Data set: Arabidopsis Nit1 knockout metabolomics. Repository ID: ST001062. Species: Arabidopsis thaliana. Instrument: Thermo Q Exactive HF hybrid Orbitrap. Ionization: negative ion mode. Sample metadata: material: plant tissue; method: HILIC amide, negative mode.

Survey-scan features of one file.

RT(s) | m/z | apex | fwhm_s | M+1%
36 | 101.9325 | 2.9e5 | 19 | -
37 | 100.9324 | 2.5e6 | 3 | -
37 | 116.9273 | 9.1e5 | 3 | -
37 | 132.8667 | 4.1e5 | 3 | -
37 | 128.9584 | 2.5e5 | 4 | -
39 | 115.9195 | 8.5e5 | 39 | -
39 | 146.9376 | 4.3e5 | 5 | -
39 | 119.9458 | 6.0e5 | 3 | -
41 | 116.9273 | 8.0e5 | 2 | -
41 | 119.9458 | 5.4e5 | 2 | -
42 | 160.8411 | 8.5e5 | 1 | -
42 | 116.9273 | 7.9e5 | 1 | -
42 | 119.9458 | 5.2e5 | 1 | -
43 | 146.9376 | 3.8e5 | 21 | -
43 | 128.9584 | 2.9e5 | 4 | -
44 | 165.0196 | 6.1e5 | 2 | 10
44 | 237.0164 | 3.6e5 | 2 | 14
45 | 141.0196 | 1.8e6 | 2 | 8
45 | 239.0321 | 3.3e5 | 3 | 9
45 | 118.0035 | 1.5e6 | 2 | 5
45 | 90.0083 | 1.2e6 | 2 | -
45 | 161.0096 | 1.1e6 | 3 | 8
46 | 109.9984 | 1.1e6 | 2 | -
46 | 116.0242 | 7.1e5 | 3 | 5
46 | 91.0118 | 2.9e5 | 2 | -
47 | 108.9854 | 1.5e6 | 3 | -
47 | 305.9427 | 1.1e6 | 2 | 7
47 | 160.8411 | 8.6e5 | 7 | -
47 | 116.9273 | 7.7e5 | 3 | -
47 | 144.0193 | 4.9e5 | 3 | 5
47 | 162.9390 | 3.9e5 | 15 | -
47 | 92.9268 | 3.3e5 | 46 | -
47 | 98.9478 | 1.1e6 | 2 | -
47 | 117.0196 | 3.2e5 | 2 | -
48 | 87.0022 | 4.2e5 | 2 | -
48 | 100.9448 | 3.9e5 | 2 | -
48 | 489.2780 | 7.1e5 | 2 | 32
48 | 118.0147 | 5.1e5 | 1 | -
48 | 148.9516 | 3.2e5 | 2 | -
49 | 132.0192 | 2.2e6 | 2 | 7
49 | 128.9584 | 2.7e5 | 6 | -
49 | 112.9980 | 2.7e5 | 2 | -
49 | 101.9325 | 2.6e5 | 5 | -
49 | 83.9900 | 6.1e5 | 2 | -
50 | 94.0034 | 1.2e6 | 3 | -
50 | 111.9850 | 2.7e5 | 2 | -
50 | 116.9273 | 7.3e5 | 5 | -
51 | 195.9196 | 7.2e5 | 2 | -
51 | 168.0195 | 4.0e5 | 3 | -
51 | 146.0349 | 2.8e5 | 2 | -
51 | 155.1432 | 9.6e5 | 2 | 11
51 | 243.1236 | 9.6e5 | 2 | 12
51 | 98.9545 | 5.6e5 | 2 | -
52 | 165.0399 | 6.4e5 | 4 | 5
53 | 93.0081 | 2.3e6 | 1 | 11
54 | 239.0595 | 6.4e5 | 3 | -
54 | 128.9584 | 3.2e5 | 4 | -
54 | 146.9649 | 9.2e5 | 8 | -
54 | 275.9499 | 5.9e5 | 2 | -
54 | 220.1465 | 2.6e5 | 2 | -
55 | 109.9984 | 3.1e5 | 2 | -
55 | 233.1545 | 1.1e6 | 2 | 17
55 | 261.9343 | 4.9e5 | 2 | -
55 | 247.1703 | 3.6e5 | 2 | 19
56 | 458.1032 | 7.3e5 | 2 | 23
56 | 313.0787 | 3.9e5 | 3 | -
56 | 473.2829 | 2.5e5 | 2 | 25
56 | 65.0132 | 3.1e6 | 3 | 4
56 | 116.0242 | 1.5e6 | 2 | 7
56 | 118.0399 | 1.4e6 | 2 | 6
56 | 142.0400 | 5.7e5 | 2 | -
56 | 140.0243 | 4.9e5 | 2 | -
56 | 238.0719 | 3.9e5 | 2 | -
56 | 147.0302 | 3.0e5 | 3 | -
56 | 156.0558 | 2.9e5 | 2 | -
56 | 115.0290 | 2.6e5 | 2 | -
56 | 117.0446 | 2.5e5 | 5 | -
57 | 130.0399 | 2.5e6 | 2 | 7
57 | 144.0557 | 7.9e5 | 2 | -
57 | 101.9325 | 3.1e5 | 12 | -
57 | 128.9584 | 3.1e5 | 3 | -
57 | 153.8676 | 2.5e5 | 27 | -
57 | 164.0456 | 2.3e6 | 2 | 8
57 | 239.1287 | 2.2e6 | 2 | 14
57 | 239.0595 | 1.6e6 | 2 | -
57 | 160.8411 | 9.3e5 | 13 | -
57 | 132.8667 | 6.5e5 | 6 | -
57 | 353.9098 | 3.6e5 | 2 | -
57 | 223.0281 | 3.6e5 | 2 | -
57 | 226.9961 | 3.0e5 | 7 | -
57 | 195.1384 | 3.0e5 | 2 | -
57 | 151.9472 | 2.9e5 | 2 | -
58 | 121.0396 | 2.9e6 | 2 | 6
58 | 100.9324 | 2.5e6 | 21 | -
58 | 223.1336 | 3.6e5 | 2 | -
58 | 126.9038 | 2.5e5 | 2 | -
58 | 474.0802 | 7.3e5 | 2 | 25
58 | 183.1020 | 5.1e5 | 2 | -
58 | 393.2780 | 2.6e5 | 2 | -
59 | 417.0622 | 1.1e6 | 2 | -
59 | 250.0543 | 2.5e5 | 2 | -
59 | 187.0506 | 9.7e5 | 2 | -
59 | 169.0399 | 5.5e5 | 2 | -
59 | 132.0556 | 4.2e5 | 3 | -
59 | 108.0191 | 3.1e5 | 2 | -
59 | 339.2000 | 2.8e5 | 5 | 19
59 | 236.0385 | 2.6e5 | 2 | -
60 | 88.9690 | 8.2e5 | 2 | -
60 | 120.0555 | 5.5e5 | 2 | -
60 | 321.2106 | 4.6e5 | 2 | -
60 | 185.0172 | 4.1e5 | 2 | -
60 | 152.0278 | 1.6e6 | 2 | 6
60 | 267.1239 | 9.9e5 | 2 | 14
60 | 211.0971 | 4.2e5 | 2 | -
60 | 113.0167 | 2.6e5 | 2 | -
61 | 195.1020 | 1.6e6 | 2 | 11
61 | 239.0923 | 1.6e6 | 2 | 15
61 | 151.1118 | 1.5e6 | 2 | 12
61 | 134.0349 | 1.0e6 | 3 | 7
61 | 204.0661 | 7.0e5 | 2 | 15
61 | 138.0120 | 7.0e5 | 2 | -
61 | 162.0407 | 6.0e5 | 2 | -
61 | 148.0506 | 4.3e5 | 3 | -
61 | 307.1950 | 3.4e5 | 2 | -
61 | 83.0125 | 3.3e5 | 2 | -
61 | 146.0349 | 2.6e5 | 3 | -
61 | 293.1794 | 2.0e6 | 2 | 14
61 | 337.2056 | 3.7e5 | 2 | 21
61 | 335.9534 | 2.8e5 | 2 | -
61 | 131.0006 | 2.6e5 | 2 | -
62 | 210.0082 | 3.7e6 | 2 | 5
62 | 109.0395 | 2.1e6 | 2 | 6
62 | 138.0186 | 8.9e5 | 2 | -
62 | 199.8044 | 7.1e5 | 61 | -
62 | 120.0191 | 3.1e5 | 3 | -
62 | 268.9430 | 2.8e5 | 2 | -
62 | 160.0395 | 3.1e6 | 2 | -
62 | 95.0238 | 2.5e6 | 1 | 4
62 | 100.9324 | 2.2e6 | 2 | -
62 | 144.9224 | 7.0e5 | 6 | -
62 | 279.1636 | 5.5e5 | 2 | -
62 | 134.8935 | 2.8e5 | 18 | -
62 | 80.0241 | 2.6e5 | 2 | -
62 | 155.8732 | 2.6e5 | 1 | -
62 | 69.0081 | 2.5e5 | 3 | -
62 | 272.0058 | 4.0e6 | 2 | 10
62 | 122.0348 | 1.7e6 | 3 | 8
62 | 106.0398 | 1.4e6 | 2 | 6
62 | 84.9853 | 1.1e6 | 2 | -
62 | 98.0235 | 1.0e6 | 2 | -
62 | 309.1742 | 8.4e5 | 2 | 19
62 | 145.0477 | 6.7e5 | 2 | -
63 | 92.0241 | 7.8e5 | 2 | 2
63 | 112.9360 | 6.6e5 | 2 | -
63 | 353.0129 | 6.0e5 | 2 | -
63 | 111.9281 | 5.4e5 | 2 | -
63 | 257.0932 | 4.1e5 | 2 | -
63 | 121.0283 | 2.0e6 | 2 | 7
63 | 79.9560 | 3.0e5 | 1 | -
64 | 329.0853 | 4.1e6 | 2 | 20
64 | 199.8806 | 3.8e6 | 3 | -
64 | 158.9239 | 3.0e6 | 2 | -
64 | 138.9395 | 1.2e6 | 2 | -
64 | 158.9001 | 6.6e5 | 3 | 6
64 | 285.8408 | 5.2e5 | 2 | -
64 | 154.9136 | 4.6e5 | 2 | -
64 | 160.9198 | 4.0e5 | 2 | -
64 | 200.8805 | 3.7e5 | 3 | -
64 | 227.8653 | 3.6e5 | 2 | -
64 | 388.0684 | 3.1e5 | 2 | -
64 | 155.9055 | 2.8e5 | 3 | -
64 | 201.8759 | 2.6e5 | 3 | 17
64 | 178.8796 | 2.4e6 | 4 | 2
64 | 142.9522 | 3.6e5 | 3 | -
64 | 293.1759 | 2.6e5 | 2 | 19
65 | 162.9815 | 7.4e5 | 2 | -
65 | 118.9914 | 5.7e5 | 2 | -
65 | 307.9220 | 1.8e6 | 2 | 5
65 | 264.8299 | 1.6e6 | 2 | -
65 | 206.8541 | 8.6e5 | 4 | -
65 | 266.8266 | 6.6e5 | 2 | -
65 | 353.2005 | 4.6e5 | 2 | -
65 | 208.8507 | 3.0e5 | 4 | -
66 | 241.8234 | 6.8e5 | 2 | -
66 | 243.8203 | 5.0e5 | 2 | -
66 | 301.8349 | 2.9e5 | 2 | -
66 | 339.2653 | 3.0e6 | 2 | 21
66 | 107.0239 | 1.7e6 | 1 | 6
66 | 299.0344 | 1.3e6 | 2 | 12
66 | 402.2611 | 7.9e5 | 2 | 19
66 | 183.8476 | 6.4e5 | 3 | -
66 | 375.2422 | 5.3e5 | 2 | 21
66 | 278.8285 | 4.4e5 | 2 | -
66 | 185.8446 | 4.0e5 | 3 | -
66 | 220.8138 | 3.3e5 | 2 | -
66 | 218.8168 | 3.3e5 | 2 | -
66 | 280.8254 | 3.1e5 | 2 | -
66 | 176.8741 | 2.8e5 | 2 | -
67 | 100.9324 | 2.5e6 | 9 | -
67 | 144.9224 | 6.9e5 | 16 | -
67 | 116.9273 | 6.9e5 | 9 | -
67 | 152.0166 | 3.3e5 | 2 | -
67 | 255.0543 | 3.3e5 | 2 | -
67 | 101.9325 | 2.9e5 | 11 | -
67 | 133.0131 | 2.9e5 | 20 | -
67 | 387.0516 | 1.2e6 | 2 | 16
67 | 101.0232 | 1.1e6 | 2 | 4
67 | 257.8192 | 8.0e5 | 3 | -
67 | 255.8222 | 7.8e5 | 3 | -
67 | 162.8382 | 7.5e5 | 3 | -
67 | 115.9195 | 6.6e5 | 9 | -
67 | 155.8732 | 3.5e5 | 4 | -
67 | 226.9961 | 2.6e5 | 3 | -
67 | 213.0149 | 2.5e5 | 2 | -
68 | 267.1603 | 1.3e6 | 2 | 14
68 | 146.9649 | 6.0e5 | 6 | -
68 | 106.0399 | 5.6e5 | 2 | -
68 | 120.0556 | 3.7e5 | 2 | -
68 | 397.2266 | 3.4e5 | 2 | -
68 | 311.1689 | 5.8e5 | 3 | -
68 | 84.0076 | 5.6e5 | 2 | -
68 | 92.0242 | 3.3e5 | 2 | -
68 | 139.0390 | 2.9e5 | 2 | -
69 | 146.9956 | 5.2e5 | 2 | -
70 | 117.0181 | 4.2e6 | 3 | 5
70 | 84.0078 | 3.7e6 | 2 | 3
70 | 200.0195 | 2.7e6 | 3 | 8
70 | 72.9918 | 2.3e6 | 2 | -
70 | 99.0075 | 1.2e6 | 2 | 5
70 | 115.0025 | 9.8e5 | 2 | -
70 | 162.9020 | 9.3e5 | 2 | -
70 | 277.1445 | 8.2e5 | 2 | -
70 | 259.0031 | 6.5e5 | 3 | 9
70 | 164.8990 | 5.8e5 | 2 | -
70 | 145.0132 | 4.7e5 | 3 | -
70 | 154.9976 | 4.1e5 | 3 | -
70 | 100.0028 | 3.8e5 | 3 | -
70 | 119.9458 | 3.6e5 | 6 | -
70 | 103.0024 | 2.7e5 | 3 | -
70 | 61.9869 | 4.0e6 | 2 | -
70 | 138.0186 | 2.2e6 | 3 | 7
70 | 197.8074 | 1.2e6 | 7 | 2
70 | 195.8103 | 9.1e5 | 7 | -
70 | 149.9679 | 6.6e5 | 2 | -
70 | 258.0442 | 5.5e5 | 2 | 10
70 | 185.0812 | 3.3e5 | 3 | 10
71 | 208.9692 | 3.1e6 | 2 | 5
71 | 121.0283 | 4.3e5 | 3 | -
71 | 129.0546 | 3.5e5 | 3 | -
72 | 108.0191 | 1.4e6 | 2 | -
72 | 160.8411 | 7.3e5 | 3 | -
72 | 257.8192 | 6.4e5 | 3 | -
72 | 255.8222 | 6.1e5 | 3 | -
72 | 186.0401 | 5.0e5 | 3 | -
72 | 419.0670 | 4.9e5 | 2 | -
72 | 187.8603 | 4.6e5 | 3 | -
72 | 132.8667 | 4.0e5 | 6 | -
72 | 189.8573 | 3.0e5 | 3 | -
72 | 370.0699 | 6.8e5 | 1 | -
72 | 151.0390 | 3.6e5 | 2 | -
72 | 107.0239 | 3.5e5 | 5 | -
72 | 414.0512 | 2.5e5 | 2 | -
73 | 334.0933 | 8.0e5 | 2 | 17
73 | 171.0654 | 3.8e5 | 2 | -
73 | 287.7465 | 3.2e5 | 1 | -
73 | 327.9323 | 1.1e6 | 3 | -
73 | 381.9430 | 1.0e6 | 1 | -
73 | 226.8299 | 3.6e6 | 2 | -
73 | 276.7992 | 3.4e6 | 2 | -
73 | 380.7140 | 3.1e6 | 2 | -
73 | 254.9159 | 2.2e6 | 2 | -
73 | 327.9066 | 2.0e6 | 2 | -
73 | 563.5538 | 1.5e6 | 2 | -
73 | 292.7733 | 1.1e6 | 2 | -
73 | 337.7400 | 1.1e6 | 2 | -
73 | 471.6180 | 9.4e5 | 2 | -
73 | 438.6492 | 8.8e5 | 2 | -
73 | 531.6292 | 7.3e5 | 2 | -
73 | 245.8040 | 5.2e5 | 2 | -
73 | 253.8095 | 4.0e5 | 3 | -
73 | 227.8300 | 3.8e5 | 2 | -
73 | 440.6449 | 3.4e5 | 2 | -
73 | 313.8385 | 3.3e5 | 2 | -
73 | 434.6534 | 3.2e5 | 2 | -
73 | 472.8453 | 2.9e5 | 2 | -
74 | 316.7391 | 2.2e6 | 4 | -
74 | 344.7133 | 1.0e6 | 3 | -
74 | 318.7372 | 1.0e6 | 3 | -
74 | 198.0038 | 5.0e5 | 2 | -
74 | 318.9320 | 4.0e5 | 2 | -
74 | 439.6938 | 3.7e5 | 2 | -
74 | 346.7104 | 3.2e5 | 2 | -
74 | 477.0372 | 2.7e5 | 2 | -
74 | 213.9633 | 5.4e5 | 2 | -
74 | 379.6822 | 3.7e5 | 3 | -
75 | 101.0232 | 3.9e6 | 4 | 4
75 | 61.9870 | 3.5e6 | 3 | -
75 | 100.9324 | 2.1e6 | 8 | -
75 | 91.0024 | 1.8e6 | 24 | -
75 | 293.0703 | 1.3e6 | 2 | -
75 | 252.7777 | 6.2e5 | 2 | -
75 | 167.0375 | 5.7e5 | 1 | -
75 | 171.0655 | 5.1e5 | 2 | -
75 | 289.7437 | 4.1e5 | 3 | -
75 | 287.7466 | 3.8e5 | 2 | -
75 | 347.7578 | 3.5e5 | 3 | -
75 | 398.9584 | 2.5e5 | 1 | -
75 | 297.1529 | 4.0e6 | 2 | 17
75 | 251.0959 | 3.1e5 | 1 | -
76 | 226.9781 | 2.7e6 | 2 | -
76 | 241.9949 | 1.7e6 | 2 | 10
76 | 215.0193 | 1.5e6 | 2 | 11
76 | 177.0396 | 7.4e5 | 2 | 4
76 | 69.9977 | 2.9e5 | 2 | -
76 | 68.9838 | 2.8e5 | 2 | -
76 | 314.0131 | 2.5e5 | 2 | -
76 | 495.0760 | 1.9e6 | 2 | 23
76 | 185.0349 | 9.8e5 | 2 | 16
76 | 261.0253 | 7.0e5 | 2 | 14
76 | 187.0241 | 4.2e5 | 3 | -
76 | 289.0202 | 2.7e5 | 3 | -
77 | 197.8073 | 1.1e6 | 6 | 2
77 | 291.0909 | 6.1e5 | 2 | -
77 | 127.0389 | 5.6e5 | 4 | -
77 | 508.9951 | 5.6e5 | 2 | -
77 | 115.0389 | 5.4e5 | 2 | -
77 | 224.8032 | 3.6e5 | 7 | -
77 | 819.5281 | 3.2e5 | 2 | 43
77 | 111.0076 | 2.7e5 | 3 | -
77 | 129.0182 | 3.3e6 | 2 | 5
77 | 381.0828 | 2.9e6 | 2 | 18
77 | 139.0390 | 2.8e6 | 2 | 8
77 | 236.0046 | 2.7e6 | 2 | 9
77 | 417.0596 | 2.2e6 | 2 | 17
77 | 210.9824 | 2.0e6 | 2 | 7
77 | 300.9215 | 1.5e6 | 2 | -
77 | 151.0390 | 1.4e6 | 2 | -
77 | 133.9906 | 1.4e6 | 2 | -
77 | 173.0083 | 1.3e6 | 2 | -
77 | 444.0785 | 1.1e6 | 2 | 19
77 | 99.0075 | 1.0e6 | 1 | -
77 | 221.0451 | 9.4e5 | 2 | -
77 | 169.0135 | 5.9e5 | 2 | -
77 | 169.0498 | 5.0e5 | 2 | -
77 | 215.1284 | 5.0e5 | 2 | -
77 | 198.0402 | 4.9e5 | 2 | -
77 | 85.0282 | 4.8e5 | 3 | -
77 | 115.9195 | 4.8e5 | 5 | -
77 | 165.0218 | 4.2e5 | 2 | -
77 | 395.0622 | 3.9e5 | 1 | -
77 | 427.0882 | 3.7e5 | 2 | -
77 | 71.0125 | 3.4e5 | 2 | -
77 | 275.0411 | 3.1e5 | 2 | -
77 | 321.0616 | 2.8e5 | 2 | -
77 | 791.4968 | 9.9e5 | 2 | 46
77 | 177.9995 | 4.4e5 | 2 | -
77 | 124.0392 | 4.1e5 | 2 | -
78 | 122.0348 | 1.1e6 | 2 | -
78 | 229.0351 | 5.0e5 | 2 | -
78 | 116.9273 | 3.6e5 | 8 | -
78 | 265.0121 | 2.8e5 | 2 | -
78 | 180.0151 | 9.6e5 | 2 | 6
78 | 154.9977 | 5.3e5 | 2 | -
78 | 282.0663 | 4.1e5 | 2 | -
78 | 185.0084 | 3.9e5 | 6 | 7
78 | 179.0377 | 3.0e5 | 1 | -
78 | 171.0655 | 2.9e5 | 2 | -
79 | 224.9530 | 2.0e6 | 2 | -
79 | 277.0752 | 7.0e5 | 2 | 11
79 | 209.9895 | 6.8e5 | 2 | -
79 | 162.8381 | 4.3e5 | 6 | -
79 | 160.8410 | 4.3e5 | 6 | -
79 | 236.0960 | 3.7e5 | 2 | -
79 | 157.0497 | 3.5e5 | 4 | -
79 | 255.8221 | 3.2e5 | 4 | -
79 | 257.8192 | 2.7e5 | 4 | -
79 | 187.8603 | 2.7e5 | 6 | -
79 | 228.1602 | 1.1e6 | 2 | -
79 | 201.1127 | 6.5e5 | 2 | -
79 | 252.9003 | 6.1e5 | 2 | -
79 | 93.0333 | 5.6e5 | 2 | -
79 | 131.0703 | 3.0e5 | 3 | -
79 | 152.0343 | 2.6e5 | 2 | -
80 | 126.9518 | 2.5e6 | 2 | -
80 | 195.8103 | 9.1e5 | 6 | -
80 | 165.9993 | 8.7e5 | 2 | -
80 | 225.1129 | 7.9e5 | 2 | 14
80 | 508.9953 | 5.8e5 | 2 | -
80 | 199.8044 | 5.1e5 | 7 | -
80 | 321.0617 | 3.3e5 | 2 | -
80 | 381.0828 | 4.1e6 | 2 | 20
80 | 427.0882 | 3.6e6 | 2 | 19
80 | 165.0184 | 3.5e6 | 2 | 10
80 | 444.0785 | 2.6e6 | 2 | 20
80 | 495.0760 | 1.0e6 | 2 | 21
80 | 193.0135 | 6.7e5 | 2 | -
80 | 198.1130 | 6.0e5 | 2 | -
80 | 281.0666 | 3.8e5 | 2 | -
80 | 179.0341 | 3.1e5 | 2 | -
80 | 181.0135 | 2.9e5 | 5 | -
